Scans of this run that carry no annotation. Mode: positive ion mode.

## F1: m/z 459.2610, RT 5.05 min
177.1296  17
193.1332  13
301.1999  34
341.2092  11
353.2953  16
357.1800  10
369.2084  20
374.1620  21
387.2339  37
399.0780  62
400.0784  15
401.0646  30
403.2693  90
414.1822  13
415.3354  64
423.3108  36
424.2514  19
427.3204  20
440.4910  15
441.2683  100
442.1925  67
450.4017  78

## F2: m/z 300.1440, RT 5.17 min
90.0674  30
98.9499  3
129.0486  3
168.0740  5
190.1785  3
208.2161  2
212.1613  3
214.2606  2
225.1142  3
240.2455  5
241.2114  4
243.2749  10
244.1210  57
245.0538  3
254.2187  4
255.2498  4
257.2748  5
265.2654  3
282.2481  53
283.2097  37
286.0892  3
300.1454  100

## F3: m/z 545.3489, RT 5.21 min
244.9502  42
345.1916  11
357.2876  8
363.1133  7
366.0238  6
419.2457  46
478.3659  14
485.0576  47
486.1519  19
487.2284  21
489.1631  20
498.2527  10
501.0969  12
502.2175  9
503.1920  10
504.1479  6
509.3041  13
513.1624  12
527.1570  38
528.0872  21
536.2914  100
537.0214  24

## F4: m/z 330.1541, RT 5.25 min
130.1543  7
145.1212  19
186.0938  33
207.2045  8
237.2286  11
253.1075  7
256.3240  9
258.2274  21
259.2051  7
267.3225  9
268.2278  20
270.2344  57
271.1288  12
272.1449  7
274.2790  6
287.3175  23
288.1884  21
294.1526  7
297.3499  7
298.2033  12
312.2293  100
313.2122  40

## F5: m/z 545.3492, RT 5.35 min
215.0097  4
245.0479  36
357.3152  4
386.8573  3
419.1567  100
433.2493  8
445.3734  4
460.8028  3
463.8720  4
478.4781  15
485.1424  7
486.1512  3
487.1691  8
489.0390  27
507.1408  8
509.3389  5
514.2333  3
527.3036  12
528.2458  4
536.6101  4

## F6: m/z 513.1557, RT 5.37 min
177.0312  5
189.0311  5
213.0078  100
245.0938  7
401.0315  13
457.0939  66
513.1567  9

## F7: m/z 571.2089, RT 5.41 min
216.0979  6
227.1167  6
356.3087  12
371.1971  9
385.1900  26
386.2274  8
471.2857  7
481.5830  6
487.1643  12
503.2631  41
510.7082  11
511.3247  19
512.1384  6
513.2153  65
514.1243  14
515.2706  19
529.4458  5
535.2878  16
552.3548  15
553.4171  100
554.3360  43
556.6786  5

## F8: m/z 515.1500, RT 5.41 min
177.0311  5
189.0311  4
213.0079  8
214.0113  4
215.0049  100
245.0937  6
403.0287  13
459.0917  75
515.1546  10

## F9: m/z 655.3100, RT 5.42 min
283.1093  3
313.1199  10
369.1826  25
487.1286  4
543.1907  58
599.2531  100
655.3157  56

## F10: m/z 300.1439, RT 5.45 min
146.0939  9
168.1188  2
171.1101  2
208.1965  2
213.2579  4
214.1757  3
231.1170  5
239.2703  6
240.2406  6
241.2134  7
241.9848  9
244.1183  7
245.1498  4
253.2031  4
264.2509  5
265.1022  5
272.2732  4
282.0356  44
283.1223  30
285.1957  3
292.1959  2
300.1434  100

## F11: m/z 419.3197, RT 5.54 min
133.0840  4
134.0903  4
162.1105  22
163.1167  46
190.0834  6
191.0895  89
192.0955  100
208.1158  3
209.1221  64
372.3087  4
373.3147  8

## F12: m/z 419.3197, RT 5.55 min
162.1223  3
163.0980  5
191.0705  14
192.0692  13
208.1135  11
209.0858  100
372.2759  8
373.2618  11
400.2506  17
401.2673  27

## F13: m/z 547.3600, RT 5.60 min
219.2050  4
237.2688  13
301.2832  3
311.3051  7
404.3118  3
431.1754  4
435.2887  4
463.1003  4
487.1312  52
488.2234  15
489.0906  9
503.0182  4
504.3300  4
505.2375  3
509.1890  4
511.1068  5
513.4719  7
514.5844  4
529.3478  100
530.3441  100
538.2461  26
539.0399  8

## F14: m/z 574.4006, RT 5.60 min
102.0827  20
107.1109  16
133.0861  44
177.1110  27
201.2250  18
207.9327  17
226.2284  19
239.8728  17
273.9195  18
275.1993  31
361.8818  18
383.9532  20
507.8282  20
516.2319  100

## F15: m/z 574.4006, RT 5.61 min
410.2913  5
455.2348  5
472.2586  5
477.2757  5
481.4151  16
488.4686  10
489.2402  6
514.3909  12
515.4850  7
516.3234  15
517.2880  7
520.5822  7
524.8221  10
530.2680  5
539.3253  5
552.7181  6
555.5153  7
556.3494  20
557.3400  100
565.3104  9
565.9597  6
574.3965  70

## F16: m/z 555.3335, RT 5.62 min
222.9019  86
370.9012  87
392.7583  89
482.1948  100
505.2895  91
523.9829  88

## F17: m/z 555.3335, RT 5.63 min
313.1570  13
425.2580  17
456.2256  15
469.9851  14
473.2302  12
487.3851  39
495.1343  88
496.1936  30
497.1617  55
499.1157  30
505.5971  12
510.9471  13
512.3564  30
513.2308  14
518.2233  14
519.2286  38
520.3804  17
523.5103  26
537.1503  100
538.2328  72
546.9239  42
547.6266  13

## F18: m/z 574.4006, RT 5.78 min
133.0856  33
137.0996  8
177.1109  12
216.0975  9
232.0294  9
268.8772  11
275.2040  11
292.0236  8
397.4424  10
472.5715  10
484.7693  10
489.6807  9
516.2297  100

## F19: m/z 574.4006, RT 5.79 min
410.7856  3
432.3492  5
459.1332  3
466.9084  5
484.4620  3
487.4131  5
488.3403  9
513.7603  4
514.5233  7
515.2979  4
516.2044  19
517.2875  5
524.8555  10
529.2308  8
538.3833  4
539.2784  4
556.3261  100
557.3791  75
565.5568  11

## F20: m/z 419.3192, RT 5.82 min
133.0840  4
134.0903  4
162.1105  23
163.1167  47
190.0832  6
191.0895  91
192.0955  100
208.1161  4
209.1221  64
372.3091  4
373.3148  8

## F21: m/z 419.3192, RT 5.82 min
163.1030  5
191.0995  14
192.0773  13
208.1649  10
209.0873  100
372.2893  8
373.2809  10
400.3152  17
401.2891  25

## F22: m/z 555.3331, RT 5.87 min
309.0637  15
369.2193  14
387.2612  16
393.2705  11
423.3158  11
456.2215  24
467.3623  25
476.9301  15
486.7533  21
487.3974  61
491.7041  11
492.9205  19
494.9756  71
497.1952  52
499.1516  30
519.3870  11
523.1727  28
526.0895  12
537.1960  100
538.3241  21
546.6594  43
549.0829  14

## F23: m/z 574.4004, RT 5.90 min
192.1823  17
208.0564  14
452.5254  15
466.7651  14
487.4903  65
488.4160  46
489.2531  12
503.2593  13
515.4037  24
516.3974  23
517.2928  21
518.3395  24
519.1490  31
528.8846  15
531.2429  22
538.3586  19
554.8076  12
556.4371  99
557.3300  100
559.4670  15
565.1413  43
566.2026  28

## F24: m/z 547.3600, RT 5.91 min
175.1374  6
219.2411  6
279.3112  5
363.3870  10
364.2539  14
382.9522  13
384.2188  14
407.1633  12
408.2404  11
452.4678  5
467.2242  7
475.3989  35
484.8860  7
487.2562  71
488.2499  40
489.3336  6
491.1686  6
503.2151  5
529.2874  86
530.3221  100
538.1639  90
538.9435  24

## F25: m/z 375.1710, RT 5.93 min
263.0467  47
319.1091  100
375.1720  61

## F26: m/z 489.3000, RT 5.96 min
376.1489  8
377.1372  11
431.3345  6
432.2502  41
433.2092  100
471.3074  18
472.2953  23

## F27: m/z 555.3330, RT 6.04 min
333.1751  68
334.1225  30
405.1989  16
429.1811  16
451.3468  13
453.2291  12
456.9554  20
482.7654  26
487.1541  14
488.4098  83
495.2601  75
496.9955  31
499.1468  35
509.1311  19
510.1421  16
524.5438  40
525.1768  22
533.0994  26
537.2717  100
538.3240  63
546.7211  66
547.3296  14

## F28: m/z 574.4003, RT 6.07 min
481.0353  100
481.7944  26
565.1746  4

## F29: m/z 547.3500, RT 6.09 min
175.0741  8
219.0345  10
227.2193  5
235.1598  4
263.1959  7
280.2296  5
364.2804  5
384.3378  6
404.0377  4
459.0546  3
473.4697  4
487.2701  37
488.3068  15
489.2361  3
491.2362  5
511.3484  5
512.5617  3
529.3940  89
530.4632  100
538.4150  26

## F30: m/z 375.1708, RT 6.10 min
263.0467  50
319.1091  100
375.1720  64

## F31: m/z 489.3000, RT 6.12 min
110.9299  6
190.7744  6
246.8668  6
271.9174  7
320.1109  14
321.1142  10
375.1705  14
376.1743  52
377.1778  100
381.9520  6
431.2153  6
432.2341  9
433.2394  16

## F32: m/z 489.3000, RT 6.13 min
376.1869  7
377.1413  11
431.1735  4
432.2259  31
433.2175  100
471.2809  5
472.3099  12

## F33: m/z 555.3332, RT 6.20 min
439.9473  4
483.0167  7
488.2920  100
489.0445  14
526.2313  3

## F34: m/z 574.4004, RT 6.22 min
271.1105  9
358.2081  11
417.1916  10
431.2827  18
442.2227  10
461.1866  9
466.6519  47
472.8658  23
481.1251  100
481.8671  27
487.2895  57
488.3190  35
504.2777  9
514.2303  20
515.2338  17
517.2128  12
518.3728  10
519.0969  39
521.2057  8
531.0410  9
557.2289  19
565.6642  85

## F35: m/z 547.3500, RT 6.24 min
227.0736  3
279.1779  4
311.3733  4
327.3640  4
386.9809  7
399.2835  3
486.5806  4
487.2535  61
488.3867  15
489.3972  4
510.8643  8
529.2873  51
530.4614  100
538.5695  13
542.1807  6

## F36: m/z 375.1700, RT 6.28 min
263.0464  26
319.1089  100
375.1716  99

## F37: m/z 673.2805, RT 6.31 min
198.9920  6
331.0858  16
387.1483  21
505.0941  23
561.1558  100
617.2191  69
673.2813  13

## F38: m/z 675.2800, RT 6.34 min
333.0833  8
389.1463  14
507.0919  12
562.1594  7
563.1548  84
618.2238  7
619.2181  100
675.2808  34

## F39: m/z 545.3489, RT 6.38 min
184.0427  52
185.0358  12
256.9939  6
345.1669  15
357.1608  14
363.1164  7
385.1280  8
415.3327  9
429.2815  7
452.9113  7
460.0003  14
485.1751  37
486.2228  24
487.4466  35
489.0747  23
491.9135  15
503.1630  8
509.3119  16
510.2425  15
527.3063  100
528.3641  28
536.4355  8

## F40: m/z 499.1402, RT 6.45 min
189.0310  25
198.9921  20
213.0078  3
245.0937  33
387.0158  30
443.0783  100
499.1411  8

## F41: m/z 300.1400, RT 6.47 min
116.0660  7
155.1666  16
168.1215  11
172.0861  11
187.1403  21
188.0889  17
201.1591  11
215.0255  9
239.1216  9
240.1503  27
240.9113  19
242.1992  13
254.2424  8
256.1931  42
257.1584  43
258.9747  12
264.2189  80
265.1825  8
272.2543  12
282.0774  100
283.1973  97
284.0103  33

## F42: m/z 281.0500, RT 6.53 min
111.1339  4
125.1337  6
149.0692  12
150.0715  6
151.1192  5
169.1989  7
205.0781  13
206.1165  22
207.0731  57
209.0828  4
217.2088  5
221.0717  15
225.1191  3
235.1326  4
239.2905  4
245.1408  26
246.2902  9
262.1526  4
263.2343  100
264.3226  12

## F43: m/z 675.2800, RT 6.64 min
200.9889  5
333.0829  15
389.1458  19
506.0976  3
507.0916  22
561.1564  3
562.1594  13
563.1543  100
618.2228  8
619.2176  70
675.2805  13

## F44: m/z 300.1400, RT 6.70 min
81.0341  8
83.1155  19
85.1016  5
145.1528  8
172.0887  13
185.0931  5
215.1278  6
240.1364  42
241.0727  19
246.2951  8
253.2581  22
256.1042  10
257.2756  10
258.9441  6
264.1231  24
265.2808  23
268.2751  24
271.2430  13
277.0969  7
282.3332  89
283.2710  100
285.1781  13

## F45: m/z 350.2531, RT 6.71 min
115.0936  16
117.0729  4
133.1043  6
135.0837  3
143.0887  16
171.1199  100
218.1570  8
350.2541  10

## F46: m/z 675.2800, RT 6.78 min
200.9888  5
333.0829  15
389.1457  18
506.0973  3
507.0917  23
561.1568  4
562.1593  14
563.1541  100
618.2226  9
619.2175  71
675.2806  13

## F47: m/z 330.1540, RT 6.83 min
130.0551  9
146.1760  16
186.1431  59
187.2066  10
199.0585  15
207.1331  20
237.1896  8
241.2875  16
254.1997  14
255.2028  10
256.1436  9
268.2656  63
270.2201  100
271.1268  25
272.2177  19
273.2889  8
281.2813  15
284.1161  10
302.1100  13
311.2710  67
312.2603  82
313.1871  45

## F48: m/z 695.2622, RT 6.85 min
427.1513  1
489.0847  2
497.2543  1
639.2198  18
640.1842  4
677.2401  1
695.2674  100

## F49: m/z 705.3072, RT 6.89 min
245.0643  4
293.0157  4
349.0886  64
405.1427  35
419.2014  75
593.1846  3
649.2693  100

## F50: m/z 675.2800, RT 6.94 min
200.9890  5
333.0832  15
389.1462  18
506.0983  3
507.0922  22
562.1600  14
563.1550  100
618.2232  8
619.2183  71
675.2811  15

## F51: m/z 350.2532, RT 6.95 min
115.0937  16
117.0730  4
133.1043  6
135.0837  3
143.0887  16
171.1199  100
218.1570  8
350.2542  9

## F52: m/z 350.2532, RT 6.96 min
89.0638  3
115.0600  3
133.0771  3
143.0679  6
144.1237  6
171.1201  100
195.1222  10
218.1171  94
332.2658  5
333.2750  5

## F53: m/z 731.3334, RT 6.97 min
133.0855  6
184.0730  13
331.0879  4
387.1473  9
505.0913  5
561.1558  47
562.1594  7
617.2184  100
618.2233  14
673.2800  64
674.2840  12
675.1359  11

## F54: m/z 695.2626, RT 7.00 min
427.1412  5
489.0970  4
639.2015  12
640.2050  2
695.2629  100

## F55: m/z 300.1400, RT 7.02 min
95.0959  8
106.9605  7
147.1451  10
182.1472  8
198.2474  14
200.9336  10
228.1391  22
240.1478  25
241.1671  44
242.1583  11
254.2859  23
257.0793  10
258.2096  22
258.8745  7
264.1462  24
265.2361  10
271.1364  16
281.2346  12
282.3026  41
283.2599  100
285.2778  7
290.0436  6

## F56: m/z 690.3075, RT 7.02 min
133.0858  8
184.0731  50
367.2832  4
432.3074  14
507.3392  86
556.2985  10
599.3134  3
631.3313  100

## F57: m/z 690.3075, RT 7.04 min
615.4313  4
631.3136  100
647.4691  15
658.3669  3
672.4453  13
673.4600  29
674.4349  6

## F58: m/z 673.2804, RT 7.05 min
198.9921  6
331.0861  17
387.1486  21
505.0945  24
561.1564  100
617.2197  71
673.2822  14

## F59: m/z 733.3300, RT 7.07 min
133.0856  25
146.8090  5
184.0731  100
255.9811  6
354.0351  6
363.7216  6
385.1851  6
484.8781  6
549.3898  10
563.1510  14
618.2243  10
619.2161  24
664.0466  6
675.2865  18

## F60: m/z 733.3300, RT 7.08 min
184.0802  10
547.3303  10
595.5781  5
648.2823  4
649.1076  4
671.6144  4
672.5241  13
673.3943  40
674.3677  34
675.3120  77
676.1875  6
677.2665  6
687.4601  4
689.2815  6
690.3742  4
697.3441  10
700.4122  4
701.4445  3
705.0508  4
714.6609  13
715.5536  100
716.6240  48

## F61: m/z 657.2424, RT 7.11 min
357.0448  25
383.2224  4
431.1110  32
551.1630  40
569.2209  3
601.1088  53
625.1871  100

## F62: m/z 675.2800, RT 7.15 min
184.0731  7
200.9888  6
333.0828  16
389.1459  17
507.0923  21
562.1599  10
563.1544  100
618.2213  6
619.2178  69
675.2785  15

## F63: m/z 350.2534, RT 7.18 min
115.0936  15
117.0729  4
133.1042  5
135.0835  3
143.0886  16
171.1198  100
218.1569  8
350.2538  9

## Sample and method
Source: Homo sapiens
Instrument: LTQ Velos ETD
Study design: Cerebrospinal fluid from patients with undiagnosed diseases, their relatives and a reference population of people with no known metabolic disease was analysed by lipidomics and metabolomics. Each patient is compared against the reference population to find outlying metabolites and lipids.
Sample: method: LC-MS/MS lipidomics, positive mode; material: cerebrospinal fluid; clinical group: reference population, no known metabolic disease
Data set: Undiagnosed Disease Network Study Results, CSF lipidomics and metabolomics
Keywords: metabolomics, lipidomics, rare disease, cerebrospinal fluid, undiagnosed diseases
